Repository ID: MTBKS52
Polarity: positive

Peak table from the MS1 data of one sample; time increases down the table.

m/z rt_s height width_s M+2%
111.990 417 2.5e1 12 -
130.012 418 1.8e1 19 -
158.006 419 3.7e1 8 -
557.131 419 4.2e1 6 -
631.101 419 2.1e1 4 -
497.116 420 4.4e1 7 -
154.990 420 1.6e1 3 -
112.962 420 1.5e1 7 -
169.973 421 1.6e1 6 -
111.985 423 1.7e1 9 -
429.974 424 1.7e1 4 -
169.981 424 1.8e1 5 -
130.010 425 2.0e1 7 -
128.956 426 5.1e1 11 -
100.513 426 1.5e1 4 -
141.960 426 3.6e1 3 -
154.993 426 1.6e1 4 -
594.236 427 1.5e1 4 -
715.324 428 6.4e1 6 -
277.197 428 3.1e1 3 -
374.274 428 5.5e1 3 -
367.167 428 5.5e1 4 -
213.144 428 4.8e1 6 -
247.195 428 1.4e1 5 -
149.134 429 7.9e1 7 -
679.384 429 7.2e1 5 -
360.262 429 4.8e1 5 -
267.060 429 3.9e1 7 -
387.130 429 2.6e1 4 -
135.117 429 2.5e1 4 -
385.136 429 7.2e1 8 -
505.318 429 5.1e1 4 -
365.117 429 4.9e1 5 -
159.117 429 4.7e1 5 -
346.245 429 3.7e1 6 -
384.134 429 2.6e1 7 -
1092.431 429 2.1e1 4 -
374.267 430 4.9e1 4 -
235.164 430 4.2e1 7 -
311.212 430 4.4e1 4 -
158.001 430 3.1e1 5 -
307.075 431 4.4e1 7 -
277.192 431 3.3e1 3 -
133.104 431 2.7e1 8 -
167.144 431 2.1e1 5 -
1091.393 431 1.9e1 6 -
732.303 431 1.7e1 7 -
557.125 431 3.3e1 5 -
363.157 431 1.9e1 6 -
557.136 432 3.6e1 6 -
661.232 432 4.8e1 5 -
497.113 433 4.2e1 7 -
128.953 434 5.1e1 6 -
186.959 434 4.4e1 4 -
111.989 434 2.7e1 6 -
141.962 435 5.0e1 23 -
154.992 436 2.1e1 5 -
659.083 436 4.5e1 3 -
139.991 436 1.5e1 5 -
130.008 436 1.4e1 6 -
128.956 437 6.3e1 5 -
158.004 437 3.7e1 21 -
102.021 438 1.9e1 8 -
110.024 439 2.2e1 18 -
182.973 440 1.4e1 7 -
130.013 440 2.3e1 7 -
226.178 441 3.1e1 7 -
112.962 441 1.6e1 7 -
115.969 443 2.0e1 9 -
128.955 446 5.1e1 9 -
154.991 446 1.9e1 7 -
467.247 448 1.8e1 8 -
102.017 448 1.7e1 5 -
115.972 448 1.5e1 6 -
821.139 448 1.5e1 7 -
283.051 449 3.2e1 3 -
171.991 449 1.6e1 7 -
100.514 449 1.4e1 7 -
323.072 450 4.1e1 3 -
241.881 450 1.5e1 3 -
156.969 450 1.4e1 4 -
294.114 450 2.5e1 4 -
449.229 450 1.7e1 6 -
211.132 451 2.0e1 4 -
165.127 452 6.2e1 9 -
613.255 453 5.4e1 4 -
770.266 453 1.6e1 3 -
1099.441 453 1.5e1 4 -
612.251 453 7.0e1 4 -
376.283 453 6.0e1 7 -
426.153 453 3.5e1 5 -
159.118 454 6.3e1 9 -
686.397 454 6.1e1 7 -
259.201 454 2.7e1 7 -
401.192 454 2.3e1 3 -
376.291 454 5.2e1 7 -
625.416 454 2.9e1 4 -
355.226 454 2.8e1 3 -
151.113 454 2.6e1 5 -
211.128 454 1.6e1 4 -
362.275 455 5.5e1 5 -
722.349 455 1.9e1 5 -
377.289 455 1.8e1 3 -
111.984 455 1.7e1 2 -
267.062 455 4.4e1 4 -
713.358 455 4.3e1 6 -
425.166 455 1.4e1 4 -
348.261 456 4.5e1 8 -
712.353 456 4.0e1 4 -
768.266 456 1.5e1 6 -
154.990 456 1.4e1 5 -
177.127 457 6.8e1 8 -
489.328 457 4.3e1 7 -
130.973 457 4.0e1 6 -
386.154 457 2.5e1 9 -
389.146 457 3.7e1 5 -
128.954 457 3.7e1 7 -
269.163 457 2.5e1 4 -
150.136 457 1.7e1 7 -
369.187 458 4.9e1 4 -
596.280 458 3.6e1 4 -
171.101 458 3.3e1 6 -
625.434 458 2.2e1 3 -
111.087 458 1.4e1 5 -
779.239 458 1.4e1 4 -
278.216 458 6.3e1 2 -
736.315 458 1.8e1 7 -
885.160 458 1.7e1 9 -
600.270 459 6.5e1 5 -
133.104 459 5.4e1 12 -
167.144 459 4.3e1 10 -
125.100 459 1.9e1 4 -
135.120 459 6.0e1 13 -
602.278 459 4.1e1 5 -
107.091 459 1.9e1 8 -
866.307 459 1.5e1 4 -
137.134 460 4.9e1 8 -
480.197 460 4.3e1 4 -
109.106 460 1.6e1 8 -
273.074 460 4.6e1 6 -
123.086 460 2.1e1 7 -
277.084 460 1.7e1 5 -
169.971 460 1.4e1 3 -
237.141 461 5.8e1 7 -
105.076 461 3.0e1 5 -
119.089 462 5.9e1 8 -
452.193 462 2.9e1 4 -
227.122 462 2.1e1 5 -
267.111 462 5.1e1 2 -
113.967 462 3.9e1 4 -
121.103 462 3.1e1 6 -
487.209 463 4.1e1 5 -
752.285 463 2.9e1 4 -
504.184 463 2.1e1 4 -
750.256 463 2.6e1 6 -
480.213 464 3.5e1 4 -
198.155 464 3.2e1 3 -
121.107 464 2.7e1 3 -
110.022 466 1.8e1 11 -
186.951 466 3.1e1 4 -
128.954 467 4.6e1 3 -
186.956 468 5.1e1 4 -
158.006 468 3.7e1 5 -
467.244 472 2.7e1 8 -
186.954 472 4.5e1 4 -
158.003 473 3.7e1 10 -
112.019 475 4.6e1 35 -
169.983 476 2.1e1 9 -
100.514 476 1.5e1 15 -
143.964 477 1.4e1 5 -
186.958 478 4.6e1 6 -
158.007 478 3.3e1 7 -
130.971 478 6.7e1 24 -
449.238 478 1.4e1 5 -
141.965 480 4.9e1 5 -
485.257 480 1.5e1 8 -
143.958 482 1.5e1 4 -
112.965 483 1.5e1 7 -
158.003 485 3.0e1 6 -
449.237 487 1.8e1 7 -
141.963 488 5.1e1 28 -
467.245 488 2.6e1 7 -
241.875 489 1.9e1 4 -
130.009 489 1.8e1 9 -
156.979 489 1.6e1 4 -
149.022 490 2.5e1 4 -
130.971 491 5.6e1 10 -
159.965 491 1.8e1 5 -
110.022 494 2.6e1 10 -
115.972 494 2.0e1 8 -
100.514 494 1.9e1 8 -
130.011 495 1.7e1 4 -
111.522 495 1.4e1 6 -
241.880 495 1.3e1 4 -
158.004 495 3.6e1 15 -
139.990 496 2.0e1 7 -
143.961 496 1.5e1 14 -
184.989 496 1.4e1 4 -
250.173 497 2.3e1 4 -
275.184 497 1.6e1 4 -
228.192 497 6.0e1 15 -
128.955 497 5.2e1 40 -
186.953 498 4.7e1 3 -
100.512 500 2.0e1 13 -
250.168 501 2.2e1 6 -
102.020 502 2.0e1 3 -
113.969 503 6.2e1 33 -
130.012 503 1.8e1 14 -
467.242 504 2.1e1 9 -
158.001 506 3.6e1 7 -
169.977 507 1.8e1 4 -
112.962 507 1.7e1 4 -
158.006 508 3.5e1 19 -
111.522 509 1.5e1 3 -
154.992 509 1.6e1 8 -
130.011 511 2.0e1 5 -
111.989 513 2.2e1 10 -
113.969 514 6.3e1 54 -
112.020 514 4.1e1 24 -
186.955 515 4.5e1 19 -
156.976 515 1.7e1 6 -
128.957 518 5.3e1 13 -
100.513 518 2.1e1 29 -
139.986 518 2.1e1 7 -
169.978 518 1.7e1 7 -
467.242 519 2.3e1 3 -
449.243 519 1.8e1 4 -
110.022 520 2.9e1 44 -
130.970 521 6.3e1 35 -
184.986 521 1.4e1 5 -
182.983 523 1.8e1 8 -
130.011 524 1.7e1 7 -
169.982 524 1.5e1 7 -
265.101 524 2.8e1 5 -
141.960 525 4.3e1 8 -
158.003 526 3.0e1 8 -
449.239 528 1.6e1 8 -
241.880 528 1.5e1 5 -
139.989 529 1.7e1 4 -
275.192 532 3.6e1 5 -
139.993 532 1.9e1 8 -
112.020 533 4.6e1 4 -
288.285 533 1.9e1 6 -
111.526 533 1.4e1 10 -
130.015 533 1.3e1 3 -
158.006 533 3.3e1 10 -
467.248 533 2.4e1 7 -
130.011 535 1.8e1 5 -
140.994 535 1.4e1 3 -
186.958 536 5.0e1 19 -
130.968 536 4.6e1 4 -
139.993 537 1.6e1 8 -
112.021 538 3.9e1 3 -
169.975 540 1.7e1 7 -
102.020 540 1.4e1 2 -
111.988 540 2.7e1 12 -
115.970 541 2.0e1 38 -
110.026 541 1.5e1 5 -
410.139 542 4.4e1 5 -
100.515 542 2.3e1 6 -
795.274 543 4.1e1 9 -
790.316 543 3.0e1 3 -
139.989 543 2.3e1 5 -
449.248 543 1.9e1 4 -
267.115 543 4.8e1 7 -
466.197 543 4.3e1 5 -
425.109 543 3.7e1 6 -
486.076 545 3.3e1 6 -
474.217 546 5.3e1 4 -
419.199 546 4.4e1 7 -
288.270 546 2.8e1 5 -
405.193 546 2.4e1 4 -
488.224 546 1.5e1 6 -
111.990 546 1.3e1 5 -
100.512 548 1.9e1 4 -
139.984 548 1.6e1 3 -
404.185 548 7.9e1 10 -
474.224 548 5.4e1 4 -
171.992 548 1.8e1 5 -
467.232 549 3.1e1 4 -
143.965 549 1.6e1 5 -
158.004 549 2.9e1 5 -
337.267 549 1.4e1 6 -
410.146 550 5.6e1 11 -
112.961 550 1.7e1 7 -
281.096 551 3.0e1 5 -
100.513 551 2.1e1 4 -
425.113 551 2.6e1 5 -
486.071 551 2.1e1 5 -
404.189 552 5.8e1 3 -
121.068 552 5.4e1 12 -
267.117 552 4.5e1 3 -
128.956 553 4.5e1 11 -
115.972 554 1.6e1 9 -
449.244 554 1.8e1 4 -
130.011 555 1.9e1 13 -
241.872 556 1.7e1 6 -
391.268 556 1.5e1 6 -
100.514 557 2.4e1 10 -
139.987 557 2.4e1 5 -
110.022 557 2.7e1 12 -
143.960 558 1.7e1 10 -
113.969 559 5.4e1 29 -
186.958 559 4.5e1 6 -
169.978 559 2.0e1 7 -
154.993 560 1.5e1 6 -
139.992 562 2.0e1 5 -
130.970 562 5.2e1 52 -
154.988 562 2.7e1 7 -
159.967 562 1.4e1 10 -
169.975 563 1.5e1 5 -
316.268 564 2.5e1 4 -
258.883 564 1.5e1 3 -
115.971 565 3.1e1 9 -
143.965 565 1.8e1 4 -
288.287 565 1.9e1 5 -
102.017 566 1.6e1 6 -
140.996 567 1.4e1 7 -
130.012 567 2.1e1 9 -
288.281 569 1.6e1 4 -
112.964 569 1.6e1 5 -
241.880 572 1.6e1 4 -
130.009 573 1.8e1 5 -
100.509 573 1.6e1 5 -
139.989 573 2.3e1 8 -
115.967 573 2.0e1 3 -
111.525 575 1.9e1 9 -
140.995 575 1.3e1 5 -
111.989 576 2.3e1 5 -
130.013 577 1.9e1 6 -
115.971 578 1.9e1 5 -
275.191 578 1.5e1 5 -
111.984 579 1.5e1 7 -
114.974 579 1.4e1 4 -
141.964 579 4.2e1 18 -
139.994 580 2.7e1 8 -
158.005 580 3.1e1 28 -
110.022 581 3.6e1 49 -
169.980 581 1.6e1 4 -
184.991 581 1.5e1 8 -
130.014 582 1.7e1 4 -
241.880 583 1.8e1 5 -
169.975 584 1.6e1 4 -
115.969 586 2.0e1 8 -
130.011 586 2.1e1 4 -
111.988 587 2.1e1 4 -
128.955 588 3.9e1 20 -
154.990 588 2.0e1 6 -
111.523 588 1.8e1 11 -
184.983 588 1.4e1 4 -
183.080 589 3.5e1 7 -
100.513 589 2.0e1 11 -
112.961 589 1.4e1 7 -
143.961 590 2.0e1 17 -
113.969 591 5.1e1 13 -
130.971 592 4.5e1 8 -
184.984 592 2.0e1 5 -
417.217 592 1.4e1 4 -
141.966 595 4.9e1 7 -
130.971 595 3.9e1 28 -
115.967 595 2.2e1 8 -
115.974 597 2.0e1 5 -
112.966 597 1.6e1 5 -
241.884 597 1.5e1 5 -
186.958 598 4.2e1 9 -
158.006 598 2.9e1 9 -
130.010 599 1.8e1 5 -
460.246 600 5.8e1 16 -
318.290 601 4.6e1 3 -
318.285 602 4.9e1 9 -
111.988 602 1.9e1 4 -
113.970 603 4.7e1 4 -
387.170 604 1.4e1 6 -
141.966 605 4.4e1 4 -
102.019 605 1.8e1 5 -
139.990 606 2.5e1 19 -
111.525 606 1.7e1 5 -
110.019 608 2.5e1 5 -
113.968 609 4.9e1 25 -
115.970 609 2.8e1 15 -
1032.452 610 2.5e1 5 -
186.954 610 2.9e1 3 -
338.223 610 2.7e1 3 -
415.191 611 6.0e1 16 -
416.186 611 1.8e1 3 -
382.251 611 1.6e1 6 -
361.301 611 1.4e1 4 -
241.879 612 1.6e1 9 -
700.313 613 5.7e1 12 -
261.213 613 3.6e1 4 -
368.129 613 3.0e1 2 -
354.254 613 5.7e1 10 -
497.276 613 5.6e1 5 -
1032.434 613 2.0e1 3 -
111.990 613 1.8e1 6 -
660.324 614 2.6e1 5 -
184.983 614 1.6e1 3 -
730.226 614 5.5e1 5 -
186.960 614 3.4e1 5 -
141.961 614 3.2e1 3 -
